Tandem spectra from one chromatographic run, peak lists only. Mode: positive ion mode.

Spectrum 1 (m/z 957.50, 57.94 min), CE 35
664.86 100
812.22 94
437.35 59
438.44 53
692.10 39
632.34 32
957.54 24
724.41 18
520.47 15
670.39 15
365.47 13
503.63 12
467.10 10
619.42 6
779.65 6
899.57 4

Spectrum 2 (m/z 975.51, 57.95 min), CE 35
439.41 100
615.32 80
813.61 50
475.25 43
651.11 34
597.48 29
614.47 29
789.07 28
899.58 20
633.23 19
415.18 17
273.28 11
541.63 10
271.17 8
474.06 6
421.19 5
615.94 4

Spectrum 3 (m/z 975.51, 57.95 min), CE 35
615.20 100
439.27 67
813.12 58
633.46 57
457.39 45
598.44 32
351.21 22
443.25 19
616.53 17
321.24 14
814.23 14
410.11 13
352.93 12
597.10 11
758.14 11
458.71 10
501.14 10
825.54 10
632.82 9
382.00 7
405.45 6
487.24 6
903.44 4

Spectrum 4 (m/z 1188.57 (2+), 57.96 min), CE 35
1998.91 100
1967.80 93
1993.26 89
1989.85 88
1931.51 75
1996.01 60
1935.28 49
1981.75 42
1986.21 30
1973.13 27
1951.28 21
1977.62 20
1916.90 20
1906.94 17
1994.64 13
1934.34 13
1876.18 13
1950.41 11
1980.79 11
1868.37 11
1982.92 11
1970.95 11
1983.77 10
1890.07 10
1988.06 9
1975.78 9
1895.58 9
1840.16 8
1944.05 7
1880.20 7
1990.66 6
1971.87 6
1964.69 6
1908.20 6
1898.29 6
1899.39 5

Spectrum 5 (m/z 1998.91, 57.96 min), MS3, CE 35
1989.94 100
1985.74 67
1964.23 55
1957.57 52
1959.44 45
1903.16 40
1932.91 34
1937.22 32
1978.14 29
1987.97 20
1946.25 16
1907.44 16
1974.70 15
1978.84 12
1979.78 11
1951.03 10
1944.49 9
1871.08 8
1901.36 8
1992.75 8
1924.62 8
1951.72 7
1966.85 7
1962.52 6
1977.51 6
1939.45 5
1969.50 5
1958.55 5
1854.13 5
1965.07 5
1981.50 4
1961.01 4
1940.41 4
1997.35 4
1972.01 4
1973.30 4

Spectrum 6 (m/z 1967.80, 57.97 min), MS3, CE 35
1936.66 100
1950.21 33
1926.74 23
1914.69 17
1890.92 13
1940.07 13
1935.97 12
1908.36 11
1929.49 11
1941.74 11
1871.09 9
1956.46 9
1730.55 8
1946.58 8
1967.97 8
1966.03 8
1812.43 8
1937.89 7
1913.77 5
1874.42 5
1870.32 5
1873.02 4
1848.76 4
1902.80 4
1887.17 4
1954.25 4
1947.76 4
1900.03 3
1808.08 3
1858.78 3
1961.87 3
1928.11 3
1943.22 3
1906.80 3
1879.54 3
1784.37 3

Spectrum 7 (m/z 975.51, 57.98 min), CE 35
457.31 100
501.35 44
331.45 36
439.42 32
760.41 22
813.39 18
633.42 15
615.50 13
693.42 10
810.82 5

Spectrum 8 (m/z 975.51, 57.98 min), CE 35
439.50 100
616.05 80
615.03 74
457.23 56
633.27 42
458.33 40
470.31 24

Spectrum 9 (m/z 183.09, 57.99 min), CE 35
164.92 100
146.92 55
128.92 11

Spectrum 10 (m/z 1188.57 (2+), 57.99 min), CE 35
1996.70 100
1974.09 71
1920.22 52
1994.58 39
1960.56 36
1977.07 34
1957.95 29
1997.90 28
1944.09 27
1957.07 26
1903.49 24
1917.69 23
1966.75 21
1962.19 18
1972.40 17
1995.52 16
1999.68 14
1947.33 13
1983.56 12
1976.17 11
1980.61 10
1935.38 10
1872.99 10
1937.32 10
1998.73 9
1930.35 8
1909.86 8
1870.56 8
1991.57 8
1977.98 7
1965.22 6
1949.56 6
1896.12 6
1942.72 6
1967.84 6
1946.32 6

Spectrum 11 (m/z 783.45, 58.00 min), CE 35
426.51 100
642.04 93
736.43 91
722.12 48
752.99 29
759.60 26
684.54 22
499.89 16
554.42 15
533.36 11
614.88 9
703.59 9
517.45 9

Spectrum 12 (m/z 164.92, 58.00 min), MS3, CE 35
146.97 100
129.03 33
111.02 2

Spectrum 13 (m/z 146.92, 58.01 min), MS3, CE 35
68.82 100
128.88 45
119.75 27
72.97 23
110.87 22
103.18 12
60.92 9
82.71 8
117.53 5
80.83 3

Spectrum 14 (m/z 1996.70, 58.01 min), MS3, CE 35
1976.36 100
1992.63 83
1975.41 42
1984.94 39
1956.69 35
1988.83 29
1963.34 28
1951.75 26
1996.32 25
1993.63 23
1986.17 18
1941.55 14
1991.84 12
1977.77 11
1936.67 10
1901.23 10
1852.18 9
1931.29 8
1980.84 8
1900.49 7
1885.00 6
1967.70 6
1859.87 5
1959.04 5
1812.12 5
1970.57 4
1964.07 4
1858.62 4
1969.79 4
1957.79 4
1904.46 4
1942.56 4
1871.78 3
1857.81 3
1864.95 3
1917.29 3

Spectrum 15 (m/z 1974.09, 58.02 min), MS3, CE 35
1961.59 100
1928.17 83
1946.55 61
1954.67 51
1945.15 51
1913.83 37
1924.73 28
1957.81 21
1902.86 21
1972.53 18
1905.15 14
1952.85 13
1926.98 12
1932.18 11
1910.51 11
1944.46 10
1970.45 10
1959.21 10
1947.36 10
1922.16 10
1827.20 9
1872.03 8
1964.23 8
1907.17 8
1935.18 7
1963.07 6
1956.52 6
1930.82 6
1829.75 5
1807.35 5
1923.04 5
1722.72 5
1929.56 4
1912.67 4
1899.81 4
1966.50 4

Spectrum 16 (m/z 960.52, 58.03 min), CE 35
938.07 100
921.46 21
653.73 12
598.53 8
463.09 5
638.70 5
765.52 4
900.49 4

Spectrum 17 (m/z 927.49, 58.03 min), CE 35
909.50 100
417.49 74
254.47 69
409.39 26

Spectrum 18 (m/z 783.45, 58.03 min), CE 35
457.27 100
615.25 54
746.01 47
365.09 33
421.42 28
467.86 16
494.61 14
383.38 11
694.20 10
674.62 8

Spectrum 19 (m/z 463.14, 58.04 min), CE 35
288.96 100
168.78 56
228.84 28
175.15 25
383.02 11
121.97 10
322.76 4
445.14 4
246.56 4
229.95 4
373.24 3
324.90 3
363.49 3
267.26 2
309.43 2

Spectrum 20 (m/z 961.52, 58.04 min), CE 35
598.49 100
895.71 81
455.59 27
589.85 23
419.57 20
663.12 19
822.98 19
653.14 18
899.54 13
516.93 12
477.38 12

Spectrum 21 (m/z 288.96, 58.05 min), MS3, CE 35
229.08 100

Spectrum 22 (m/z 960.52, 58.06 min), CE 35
868.73 100
900.73 66
885.40 42
942.48 37
503.49 36
485.51 24
425.55 20
898.96 20
949.39 18
411.59 18
828.94 15
416.50 11
916.72 5

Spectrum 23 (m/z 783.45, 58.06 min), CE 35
565.62 100
764.67 61
663.12 45
765.58 39
633.20 35
597.35 35
717.42 31
600.78 30
728.08 29
755.83 29
471.17 8

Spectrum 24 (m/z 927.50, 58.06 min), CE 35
402.82 100
896.47 80

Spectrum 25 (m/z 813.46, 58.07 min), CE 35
616.39 100
458.47 80
440.45 58
457.24 55
615.25 40
597.79 23
796.12 22
634.43 16
439.44 15
580.42 14
794.60 11
598.56 11
633.77 11
422.36 11
579.19 7
403.32 7
632.80 6
436.90 6
652.35 5
421.26 5
262.95 5
423.36 4
353.07 4
370.41 4
261.15 4
419.10 3
317.43 3
424.41 3
631.96 2

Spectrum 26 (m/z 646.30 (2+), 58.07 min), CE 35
803.47 100
615.71 52
544.58 42
495.18 30
185.25 26
555.69 25
360.33 23
443.50 17
829.22 16
499.31 13
611.31 7

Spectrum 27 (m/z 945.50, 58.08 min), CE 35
615.05 100
571.38 96
421.35 89
457.52 60
777.19 59
764.78 59
456.85 56
597.50 33
579.30 28
438.94 28
567.55 24
711.21 17
410.99 16
419.46 16
521.24 15
423.66 14
409.49 12
349.21 11
588.86 11
553.31 11
747.46 6
693.66 6

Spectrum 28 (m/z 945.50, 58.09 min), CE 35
616.70 100
440.51 97
615.40 78
806.45 75
597.39 70
458.45 68
439.42 64
598.38 64
796.27 51
579.43 47
328.14 43
570.60 42
404.57 30
694.08 20
382.44 17
756.67 13
422.50 12
572.57 11
423.65 9

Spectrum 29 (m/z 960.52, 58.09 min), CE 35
907.38 100
905.47 87
654.73 76
369.36 76
870.73 49
781.07 33
633.86 23
796.91 17
357.67 14
829.45 8

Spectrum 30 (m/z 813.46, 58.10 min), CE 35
615.21 100
616.28 96
457.43 85
439.43 85
458.35 59
597.50 50
598.49 38
422.44 36
421.45 36
440.55 32
784.80 22
634.08 18
797.79 13
633.40 13
550.42 13
651.00 11
352.47 10
580.38 10
700.79 8
632.80 7
321.03 7
424.34 6
381.19 6
470.32 6
409.29 6
277.20 5
379.36 4
614.56 4
579.44 4
263.36 4
326.66 3
365.32 3
473.76 3
399.57 3
317.00 2
517.31 2

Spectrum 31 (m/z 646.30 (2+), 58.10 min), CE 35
628.18 100
614.67 60
425.90 53
794.41 37
608.33 34
593.24 25
602.25 25
629.56 25
455.82 21
817.13 21
611.10 18
793.65 15
606.60 9
967.96 8
271.37 6

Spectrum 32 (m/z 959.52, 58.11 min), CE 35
421.23 100
813.43 98
839.84 64
391.49 57
495.19 47
648.16 45
541.81 42
900.63 27

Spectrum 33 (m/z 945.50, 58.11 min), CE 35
439.33 100
421.32 46
764.85 36
615.49 36
457.37 34
597.62 31
571.43 19
597.01 18
614.81 16
913.43 16
403.49 12
423.48 11
579.37 11
553.27 10
405.31 8
633.31 8
557.64 7
813.57 7
842.97 6
311.59 6
729.08 6
883.55 6
295.11 5
699.39 5
589.14 5
692.68 5
561.25 4
570.73 3
797.35 3
581.25 2
595.15 2
341.50 2

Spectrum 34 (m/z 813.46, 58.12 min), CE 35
457.37 100
615.21 94
439.34 66
597.40 35
421.36 25
651.06 11
633.37 10
579.18 8
475.14 6
632.67 6
399.43 5
500.94 5
523.84 5
309.17 4
795.37 4
351.23 4
291.17 3
403.44 3
379.89 3
547.14 3
331.08 2
249.25 2
241.07 2

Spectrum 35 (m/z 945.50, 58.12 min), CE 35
458.40 100
616.37 90
422.56 88
797.53 75
423.43 69
615.72 52
409.46 40
457.61 34
571.27 33
590.14 27
426.22 27
421.51 22
730.35 22
747.62 22
438.62 21
531.51 17
440.40 16
532.41 15
439.28 15
597.14 13
748.48 13
459.81 12
746.58 12
424.18 8
657.23 6
572.65 5

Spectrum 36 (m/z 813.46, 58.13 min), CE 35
616.22 100
615.34 54
457.14 42
598.59 31
422.34 21
440.67 19
439.42 18
457.86 17
650.98 13
633.03 13
256.99 12
597.37 11
330.63 9
346.53 9
320.74 8
634.16 8
584.79 7
313.49 6
568.72 6
579.23 5
380.21 4
458.57 4
667.41 4
331.35 3
580.56 3
689.30 3
286.37 2

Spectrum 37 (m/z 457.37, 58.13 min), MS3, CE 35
439.30 100
221.35 24
255.05 18
146.97 12
189.30 9
421.28 7
219.39 7
413.45 7
309.39 6

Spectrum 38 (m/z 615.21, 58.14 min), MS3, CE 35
597.09 100
597.81 68
579.59 52
439.39 46
269.05 45
464.73 44
421.52 34
337.45 29
307.18 19
405.13 16
457.53 16
365.16 14
553.41 13
261.49 13
287.12 11
199.11 10
267.36 9
319.42 7

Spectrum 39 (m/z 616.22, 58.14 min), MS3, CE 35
597.60 100
439.50 95
579.40 37
258.56 27
365.00 27
379.39 18
487.56 14
362.51 12
175.23 11
465.15 11
354.33 11
575.57 7
419.44 7
377.30 5

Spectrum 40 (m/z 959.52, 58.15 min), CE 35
940.87 100
899.81 77
839.68 60
621.08 56
880.88 52
828.48 45
838.25 41
797.70 39
485.32 39
940.22 32
444.07 29
603.48 22
908.53 20
813.13 20
392.59 17
329.30 16
798.64 15
457.13 14
633.22 14
900.47 10
854.00 9
580.50 9
614.80 8
475.60 8
797.01 7
845.28 7
529.86 7
440.94 5

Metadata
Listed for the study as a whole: food metagenome, blank sample
Acquired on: LTQ-FT (Thermo Fisher Scientific)
Run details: organism: food metagenome; food: Pork hum
Dataset: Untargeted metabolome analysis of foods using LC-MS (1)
